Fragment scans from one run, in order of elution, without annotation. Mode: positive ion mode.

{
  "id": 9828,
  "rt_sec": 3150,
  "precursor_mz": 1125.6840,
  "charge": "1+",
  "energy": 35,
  "mz": [865.4930, 950.6168, 995.7681, 996.5059, 1039.4673, 1063.5449, 1066.7001, 1067.5715, 1068.5710, 1097.5317, 1106.9148, 1107.6139],
  "intensity": [3, 2, 3, 7, 7, 2, 27, 100, 5, 4, 6, 25]
}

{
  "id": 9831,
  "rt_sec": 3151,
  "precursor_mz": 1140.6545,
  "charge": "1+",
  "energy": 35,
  "mz": [1010.4589, 1011.4873, 1053.5421, 1054.6062, 1081.5182, 1082.5107, 1083.4951, 1111.4211, 1112.4860, 1121.4974, 1122.5023],
  "intensity": [5, 4, 4, 5, 90, 100, 5, 2, 3, 33, 40]
}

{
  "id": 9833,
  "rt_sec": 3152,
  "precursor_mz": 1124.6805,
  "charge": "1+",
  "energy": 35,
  "mz": [863.4644, 864.4169, 898.4485, 949.5905, 994.4843, 995.5255, 1037.5322, 1038.5817, 1065.5164, 1066.5206, 1067.4711, 1095.5919, 1096.5571, 1105.5809, 1106.5559],
  "intensity": [4, 4, 2, 3, 6, 9, 4, 6, 66, 100, 7, 2, 3, 14, 28]
}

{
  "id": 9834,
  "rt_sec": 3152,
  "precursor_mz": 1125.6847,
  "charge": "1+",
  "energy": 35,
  "mz": [864.4023, 865.5518, 950.5938, 995.7212, 996.5526, 1039.5795, 1063.5967, 1066.5146, 1067.5360, 1068.5096, 1097.6522, 1106.7161, 1107.5955],
  "intensity": [2, 3, 2, 3, 7, 7, 2, 32, 100, 5, 3, 7, 27]
}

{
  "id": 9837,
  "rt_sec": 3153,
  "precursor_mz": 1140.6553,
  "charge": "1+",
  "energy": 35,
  "mz": [1010.5693, 1011.5433, 1054.6243, 1081.6108, 1082.5408, 1083.4829, 1112.6444, 1121.5758, 1122.5178, 1123.4874],
  "intensity": [4, 6, 6, 65, 100, 5, 3, 20, 44, 2]
}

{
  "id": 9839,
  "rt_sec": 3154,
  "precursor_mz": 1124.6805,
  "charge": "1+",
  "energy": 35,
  "mz": [863.4874, 864.5217, 948.5865, 994.5112, 995.5481, 1037.5635, 1038.5745, 1065.5924, 1066.5481, 1067.5171, 1095.5859, 1096.6108, 1105.5974, 1106.5750],
  "intensity": [4, 3, 2, 8, 8, 6, 7, 100, 93, 4, 3, 3, 22, 25]
}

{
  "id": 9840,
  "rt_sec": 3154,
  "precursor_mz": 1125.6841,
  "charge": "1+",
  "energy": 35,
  "mz": [865.3928, 995.4941, 996.5128, 1039.5864, 1063.6179, 1065.5354, 1066.6653, 1067.5605, 1068.5238, 1097.5662, 1106.4915, 1107.5551],
  "intensity": [4, 4, 9, 7, 3, 2, 40, 100, 6, 4, 6, 32]
}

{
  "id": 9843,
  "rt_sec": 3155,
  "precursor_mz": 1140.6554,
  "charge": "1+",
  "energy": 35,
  "mz": [880.3158, 915.4589, 1010.5653, 1011.5366, 1054.5590, 1081.6901, 1082.5128, 1083.4441, 1112.5099, 1121.6029, 1122.5310, 1123.5325],
  "intensity": [2, 2, 2, 5, 5, 50, 100, 8, 3, 14, 44, 3]
}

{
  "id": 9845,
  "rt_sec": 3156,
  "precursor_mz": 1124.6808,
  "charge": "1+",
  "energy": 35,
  "mz": [864.4769, 949.6842, 994.5300, 995.5188, 1038.5457, 1065.6702, 1066.5750, 1067.6323, 1096.5654, 1105.4935, 1106.5659],
  "intensity": [3, 2, 3, 9, 6, 39, 100, 8, 4, 6, 29]
}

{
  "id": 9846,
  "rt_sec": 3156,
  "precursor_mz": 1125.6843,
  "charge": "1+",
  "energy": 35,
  "mz": [864.5432, 865.4382, 950.6040, 995.5330, 996.5282, 1038.6294, 1039.6127, 1063.6642, 1066.4663, 1067.5437, 1068.6465, 1097.5933, 1106.5703, 1107.5715],
  "intensity": [2, 3, 2, 4, 9, 3, 6, 2, 48, 100, 5, 4, 10, 27]
}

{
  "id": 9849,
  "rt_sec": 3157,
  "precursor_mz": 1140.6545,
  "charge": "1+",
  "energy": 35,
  "mz": [1010.4757, 1011.5560, 1053.5452, 1054.5570, 1081.5336, 1082.5150, 1083.6466, 1111.5751, 1112.5494, 1121.5443, 1122.4963],
  "intensity": [4, 5, 4, 5, 90, 100, 5, 3, 2, 32, 40]
}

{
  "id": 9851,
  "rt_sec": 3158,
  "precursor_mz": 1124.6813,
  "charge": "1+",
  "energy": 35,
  "mz": [863.3865, 864.5598, 994.4902, 995.5398, 1037.5449, 1038.5229, 1065.6248, 1066.5503, 1067.4703, 1096.5259, 1105.6351, 1106.5920],
  "intensity": [2, 3, 4, 9, 3, 6, 53, 100, 7, 3, 10, 26]
}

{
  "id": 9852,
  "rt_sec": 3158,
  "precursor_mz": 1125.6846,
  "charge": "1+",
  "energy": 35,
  "mz": [865.4878, 950.4435, 995.5917, 996.5406, 1038.5935, 1039.5631, 1063.6241, 1066.0164, 1066.8413, 1067.6240, 1068.5154, 1097.6061, 1106.6991, 1107.5852],
  "intensity": [3, 2, 4, 9, 2, 7, 2, 9, 37, 100, 7, 4, 7, 30]
}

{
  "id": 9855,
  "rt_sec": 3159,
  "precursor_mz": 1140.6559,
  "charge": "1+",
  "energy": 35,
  "mz": [1010.4216, 1011.4768, 1053.5708, 1054.5684, 1081.5178, 1082.4836, 1083.5427, 1111.5521, 1112.6439, 1121.5447, 1122.5250],
  "intensity": [4, 4, 3, 5, 85, 100, 5, 3, 3, 30, 41]
}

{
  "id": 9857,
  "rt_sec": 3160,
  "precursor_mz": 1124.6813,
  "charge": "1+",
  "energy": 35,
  "mz": [863.3733, 864.4198, 949.5740, 994.5507, 995.5342, 1037.5552, 1038.6266, 1065.5461, 1066.5504, 1067.6165, 1095.4934, 1096.5681, 1105.5237, 1106.5610],
  "intensity": [4, 3, 2, 7, 9, 3, 7, 79, 100, 6, 3, 4, 19, 28]
}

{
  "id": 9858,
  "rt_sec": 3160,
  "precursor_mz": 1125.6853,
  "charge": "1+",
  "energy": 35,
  "mz": [865.4906, 995.5664, 996.5205, 1038.6309, 1039.5447, 1065.7988, 1066.5916, 1067.5557, 1068.6260, 1097.6299, 1106.5537, 1107.5538],
  "intensity": [3, 5, 8, 4, 5, 5, 50, 100, 5, 4, 10, 27]
}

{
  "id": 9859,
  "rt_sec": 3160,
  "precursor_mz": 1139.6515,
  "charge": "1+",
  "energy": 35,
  "mz": [1010.3988, 1053.5205, 1081.4806, 1082.4756, 1121.5510, 1122.5040],
  "intensity": [5, 5, 100, 13, 39, 4]
}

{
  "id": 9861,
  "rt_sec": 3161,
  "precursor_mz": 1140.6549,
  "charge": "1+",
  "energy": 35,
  "mz": [1010.5135, 1011.5094, 1054.6805, 1081.4839, 1082.4673, 1083.5232, 1121.6920, 1122.5476, 1123.5967],
  "intensity": [2, 5, 5, 34, 100, 4, 15, 38, 3]
}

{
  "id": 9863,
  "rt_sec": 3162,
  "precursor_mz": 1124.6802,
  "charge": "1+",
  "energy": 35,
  "mz": [863.4303, 864.3995, 994.6235, 995.5924, 1037.6654, 1038.5487, 1062.6799, 1065.5658, 1066.5668, 1067.5990, 1096.5685, 1105.5322, 1106.5668],
  "intensity": [2, 3, 6, 9, 4, 5, 2, 51, 100, 8, 3, 12, 26]
}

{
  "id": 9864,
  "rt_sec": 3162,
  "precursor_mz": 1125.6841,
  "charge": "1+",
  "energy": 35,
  "mz": [864.4078, 865.4498, 950.5925, 995.7542, 996.6082, 1039.5692, 1063.6908, 1065.5815, 1066.7400, 1067.6104, 1068.6874, 1097.5986, 1107.0286, 1107.6400],
  "intensity": [2, 3, 2, 4, 8, 7, 2, 2, 26, 100, 5, 3, 10, 23]
}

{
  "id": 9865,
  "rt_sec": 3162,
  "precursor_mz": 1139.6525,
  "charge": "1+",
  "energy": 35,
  "mz": [879.3651, 914.3300, 1010.3665, 1053.5159, 1081.4603, 1082.5759, 1111.4741, 1121.5107, 1122.6162],
  "intensity": [2, 2, 5, 6, 100, 10, 3, 41, 3]
}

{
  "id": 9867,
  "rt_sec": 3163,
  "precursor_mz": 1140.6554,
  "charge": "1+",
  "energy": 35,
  "mz": [1011.4802, 1054.5199, 1081.5132, 1082.4880, 1083.5507, 1112.5044, 1121.7145, 1122.5485, 1123.6110],
  "intensity": [5, 5, 32, 100, 6, 2, 13, 38, 2]
}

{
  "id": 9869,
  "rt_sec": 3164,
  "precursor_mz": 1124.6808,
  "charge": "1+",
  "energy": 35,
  "mz": [863.4736, 864.4814, 949.5525, 994.7118, 995.5697, 1037.5719, 1038.5060, 1065.5608, 1066.5630, 1067.5027, 1095.7065, 1096.6432, 1105.6133, 1106.5901, 1107.5889],
  "intensity": [3, 3, 2, 6, 7, 3, 6, 55, 100, 6, 2, 3, 13, 26, 2]
}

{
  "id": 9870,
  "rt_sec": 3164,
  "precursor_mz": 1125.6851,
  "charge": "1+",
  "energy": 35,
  "mz": [865.4119, 950.5386, 995.4081, 996.5000, 1038.9576, 1039.7102, 1065.7988, 1066.7203, 1067.5769, 1068.5635, 1097.6597, 1106.8293, 1107.6472, 1108.5845],
  "intensity": [3, 2, 3, 9, 2, 4, 3, 28, 100, 5, 4, 5, 27, 2]
}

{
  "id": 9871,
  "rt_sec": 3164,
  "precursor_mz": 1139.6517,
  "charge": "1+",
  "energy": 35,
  "mz": [1010.4359, 1053.5314, 1081.4988, 1082.6063, 1111.5377, 1121.5168, 1122.6091],
  "intensity": [5, 4, 100, 8, 3, 37, 3]
}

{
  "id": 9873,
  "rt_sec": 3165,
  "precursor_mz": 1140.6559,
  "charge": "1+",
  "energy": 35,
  "mz": [1010.4987, 1011.5061, 1053.4705, 1054.5895, 1081.5468, 1082.4829, 1083.4875, 1121.7142, 1122.5706, 1123.6262],
  "intensity": [3, 5, 2, 5, 43, 100, 10, 17, 36, 5]
}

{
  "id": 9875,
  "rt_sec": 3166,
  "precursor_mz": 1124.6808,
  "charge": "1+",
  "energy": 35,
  "mz": [863.4136, 864.4044, 994.5898, 995.5516, 1037.5989, 1038.5800, 1065.5352, 1066.5442, 1067.6312, 1095.4977, 1096.5183, 1105.5352, 1106.5525],
  "intensity": [3, 3, 7, 8, 5, 6, 84, 100, 5, 2, 3, 19, 26]
}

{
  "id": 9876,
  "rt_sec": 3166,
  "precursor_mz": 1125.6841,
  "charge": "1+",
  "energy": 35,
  "mz": [864.3903, 865.4110, 899.5754, 949.4878, 950.5966, 995.4441, 996.5701, 1038.6736, 1039.6313, 1063.6569, 1066.5399, 1067.5398, 1068.5444, 1096.5734, 1097.5991, 1106.5931, 1107.5896],
  "intensity": [4, 3, 2, 2, 2, 10, 8, 6, 5, 2, 100, 95, 4, 3, 3, 22, 26]
}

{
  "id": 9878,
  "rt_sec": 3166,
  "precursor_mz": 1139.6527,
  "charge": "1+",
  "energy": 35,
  "mz": [914.5204, 1010.5576, 1053.5015, 1081.5037, 1082.5669, 1111.5381, 1121.5697, 1122.6570],
  "intensity": [2, 4, 5, 100, 9, 3, 40, 3]
}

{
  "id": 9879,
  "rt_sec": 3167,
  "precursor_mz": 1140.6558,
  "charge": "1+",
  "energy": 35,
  "mz": [1010.4260, 1011.4783, 1053.5002, 1054.4430, 1081.5398, 1082.5093, 1083.5363, 1112.5750, 1121.5034, 1122.5033, 1123.5945],
  "intensity": [2, 4, 3, 4, 58, 100, 6, 3, 16, 39, 4]
}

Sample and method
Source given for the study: Spinacia oleracea
Acquired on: LTQ-FT (Thermo Fisher Scientific)
This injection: treatment: no film; cultivar: Nihon; tissue: leaf; organism: Spinacia oleracea
Repository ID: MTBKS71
